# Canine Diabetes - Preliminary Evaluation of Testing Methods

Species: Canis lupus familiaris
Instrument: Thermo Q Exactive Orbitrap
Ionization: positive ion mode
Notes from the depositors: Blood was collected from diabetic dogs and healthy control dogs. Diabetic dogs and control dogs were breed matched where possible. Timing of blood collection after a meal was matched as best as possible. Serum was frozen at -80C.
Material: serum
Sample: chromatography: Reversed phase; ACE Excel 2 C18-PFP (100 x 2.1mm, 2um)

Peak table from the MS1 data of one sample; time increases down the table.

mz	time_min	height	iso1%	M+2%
353.1561	11.67	3.2e5	25	-
348.2007	11.67	5.7e5	16	-
522.3737	11.67	2.7e5	26	-
748.5409	11.67	1.7e5	-	-
70.0125	11.68	4.6e5	-	-
500.8620	11.69	1.7e5	-	-
704.5151	11.69	2.3e5	-	-
540.3649	11.70	4.2e5	31	7
500.3601	11.72	3.3e5	-	-
70.0125	11.74	4.7e5	-	-
478.3474	11.75	4.4e5	-	-
660.4882	11.75	2.8e5	-	-
447.3095	11.75	2.9e5	-	-
469.8339	11.75	1.9e5	25	-
89.5066	11.75	9.7e5	-	-
82.0221	11.76	4.2e5	-	-
91.5044	11.76	6.0e5	-	-
89.0081	11.76	2.5e5	-	-
89.5066	11.77	9.7e5	-	-
456.3340	11.77	5.0e5	46	-
478.8488	11.77	2.1e5	-	-
447.8206	11.77	1.9e5	-	-
595.4204	11.78	2.1e5	-	-
82.0220	11.79	4.0e5	-	-
304.1745	11.80	9.3e5	16	-
113.0594	11.80	7.7e5	6	-
89.0081	11.80	3.0e5	-	-
287.1481	11.80	1.7e5	-	-
89.5066	11.83	9.2e5	-	-
89.0081	11.84	2.8e5	-	-
426.3414	11.84	2.2e5	-	-
616.4621	11.85	3.0e5	-	-
573.4064	11.85	2.9e5	69	-
209.1531	11.85	1.8e5	-	-
434.3209	11.85	4.8e5	-	-
89.0081	11.86	2.8e5	-	-
434.8225	11.86	2.3e5	-	-
425.8075	11.86	2.1e5	53	-
89.5066	11.87	1.0e6	-	-
102.0068	11.88	2.3e5	-	-
188.0613	11.88	1.7e5	25	-
214.0890	11.89	2.6e5	-	-
551.8959	11.89	2.3e5	-	-
89.5066	11.90	9.2e5	-	-
89.0081	11.90	2.8e5	-	-
520.8679	11.90	1.8e5	-	-
403.7944	11.91	1.7e5	45	-
551.3942	11.91	3.6e5	22	-
171.1376	11.91	1.7e5	-	-
482.3678	11.91	3.3e5	-	-
89.0081	11.92	2.8e5	-	-
282.2055	11.92	2.1e5	19	-
806.5821	11.92	1.8e5	49	-
412.3075	11.93	3.8e5	42	-
529.8828	11.93	3.0e5	-	-
529.3812	11.94	4.6e5	24	-
572.4359	11.94	3.2e5	-	-
646.4542	11.94	2.2e5	-	-
507.3682	11.96	5.6e5	-	-
169.1583	11.97	2.3e5	-	-
70.0125	11.98	4.2e5	-	-
507.8698	11.98	3.3e5	34	-
762.5560	11.98	2.7e5	-	-
181.1219	11.98	1.9e5	-	-
498.8548	11.98	2.3e5	-	-
89.5066	11.99	1.0e6	-	-
89.0081	11.99	3.0e5	-	-
509.8460	11.99	1.7e5	-	-
624.4417	12.00	3.0e5	61	-
485.3550	12.03	6.1e5	-	-
89.0081	12.03	3.0e5	-	-
602.9300	12.04	2.2e5	-	-
476.8418	12.05	2.8e5	22	-
82.0221	12.05	3.6e5	-	-
487.8329	12.05	1.9e5	28	-
296.2552	12.06	1.8e5	-	-
89.5066	12.06	1.1e6	-	-
91.5044	12.06	6.9e5	-	-
102.0064	12.07	2.1e5	-	-
602.4281	12.07	3.6e5	-	-
485.8566	12.07	3.5e5	-	-
718.5300	12.07	3.0e5	-	-
528.4097	12.07	2.9e5	25	-
89.0081	12.08	4.2e5	-	-
185.1532	12.08	3.1e5	12	-
89.0081	12.10	3.3e5	-	-
463.3419	12.10	6.0e5	55	-
571.9020	12.10	1.7e5	29	-
230.2473	12.10	6.7e5	18	-
454.8287	12.10	2.6e5	50	-
465.8197	12.10	2.1e5	-	-
262.1431	12.11	3.6e5	19	-
580.9168	12.11	2.6e5	-	-
277.1792	12.11	8.9e5	18	-
287.1383	12.12	3.9e5	21	-
549.8887	12.13	1.9e5	-	-
675.4702	12.13	1.7e5	87	-
580.4156	12.14	3.9e5	28	-
558.4021	12.14	4.8e5	61	-
89.5066	12.14	9.8e5	-	-
89.0081	12.14	3.2e5	-	-
70.0125	12.15	4.0e5	-	-
89.0081	12.16	3.2e5	-	-
674.5041	12.16	3.0e5	-	-
216.0958	12.17	2.7e5	25	-
89.5066	12.17	9.7e5	-	-
333.1664	12.17	1.7e5	-	-
171.1376	12.18	5.8e5	10	-
441.8304	12.18	3.0e5	-	-
209.1531	12.18	2.6e5	-	-
432.8154	12.18	2.4e5	-	-
153.1271	12.18	1.8e5	-	-
186.2212	12.19	2.8e5	13	-
653.4623	12.19	2.7e5	73	-
441.3287	12.20	5.9e5	-	-
227.2000	12.20	2.5e5	-	-
536.3895	12.20	5.8e5	26	-
89.0081	12.21	3.3e5	-	-
89.5066	12.21	1.1e6	-	-
443.8064	12.21	1.9e5	48	-
538.8668	12.21	1.7e5	63	-
527.8757	12.22	2.4e5	-	-
536.8906	12.22	4.2e5	-	-
631.9507	12.22	2.0e5	-	-
89.5066	12.24	1.0e6	-	-
484.3834	12.24	2.1e5	31	-
410.8019	12.26	2.0e5	-	-
631.4451	12.27	3.2e5	-	-
506.3641	12.27	1.8e5	-	-
514.8776	12.27	4.0e5	-	-
419.3154	12.27	3.7e5	18	-
89.0081	12.27	3.5e5	-	-
421.7931	12.27	1.7e5	-	-
102.0075	12.28	1.7e5	-	-
820.5981	12.28	2.2e5	-	-
505.8627	12.29	2.7e5	-	-
419.8172	12.29	1.8e5	-	-
99.0138	12.29	1.7e5	-	-
89.5066	12.30	1.1e6	-	-
540.4097	12.30	2.7e5	33	-
514.3761	12.30	6.7e5	17	-
609.4361	12.30	4.0e5	59	-
630.4775	12.31	2.8e5	-	-
89.5066	12.33	1.1e6	-	-
413.2863	12.33	2.1e5	26	-
89.0081	12.34	3.8e5	-	-
494.8405	12.34	2.2e5	17	-
183.1740	12.34	1.8e5	17	-
578.9095	12.34	1.8e5	-	-
129.1272	12.35	7.4e5	10	-
492.3630	12.35	5.8e5	55	-
776.5716	12.35	2.3e5	45	-
111.1164	12.35	2.1e5	-	-
327.0070	12.35	2.4e5	-	-
329.0041	12.36	2.3e5	-	-
587.4215	12.36	4.2e5	62	-
483.8495	12.36	2.6e5	26	-
468.3076	12.38	7.6e5	25	4
261.1841	12.38	3.6e5	20	-
89.0081	12.38	3.4e5	-	-
177.0542	12.40	7.2e5	12	-
223.0958	12.40	6.3e5	14	-
354.2839	12.40	8.7e5	20	-
470.8513	12.40	2.8e5	-	-
682.4834	12.40	2.2e5	-	-
586.4514	12.40	2.0e5	-	-
149.0230	12.40	1.8e5	-	-
89.5066	12.42	1.2e6	-	-
380.2549	12.42	4.0e5	24	-
470.3497	12.42	5.6e5	18	-
556.8966	12.43	1.8e5	32	-
272.2576	12.43	1.7e5	19	-
660.4700	12.43	2.5e5	-	-
89.5066	12.43	1.1e6	-	-
89.0081	12.44	4.1e5	-	-
461.8363	12.44	2.3e5	19	-
191.1426	12.44	7.5e5	13	-
404.2111	12.44	3.9e5	30	-
472.8274	12.44	2.1e5	-	-
565.4097	12.46	4.7e5	63	-
732.5460	12.46	2.5e5	40	-
660.9714	12.46	1.9e5	-	-
102.0062	12.46	1.7e5	-	-
70.0124	12.47	3.0e5	-	-
89.0081	12.48	3.9e5	-	-
638.9587	12.48	2.2e5	-	-
278.2083	12.49	3.1e5	21	-
89.5066	12.49	1.1e6	-	-
500.2761	12.49	2.5e5	25	-
543.3963	12.50	5.1e5	62	-
439.8231	12.50	1.9e5	-	-
89.5066	12.51	1.2e6	-	-
638.4574	12.51	3.3e5	-	-
448.3366	12.52	4.4e5	51	-
408.3038	12.52	2.4e5	-	-
534.8834	12.52	2.3e5	-	-
91.5044	12.53	1.0e6	-	-
228.1195	12.53	9.1e5	30	-
773.4925	12.53	4.6e5	35	12
768.5363	12.53	4.5e5	56	15
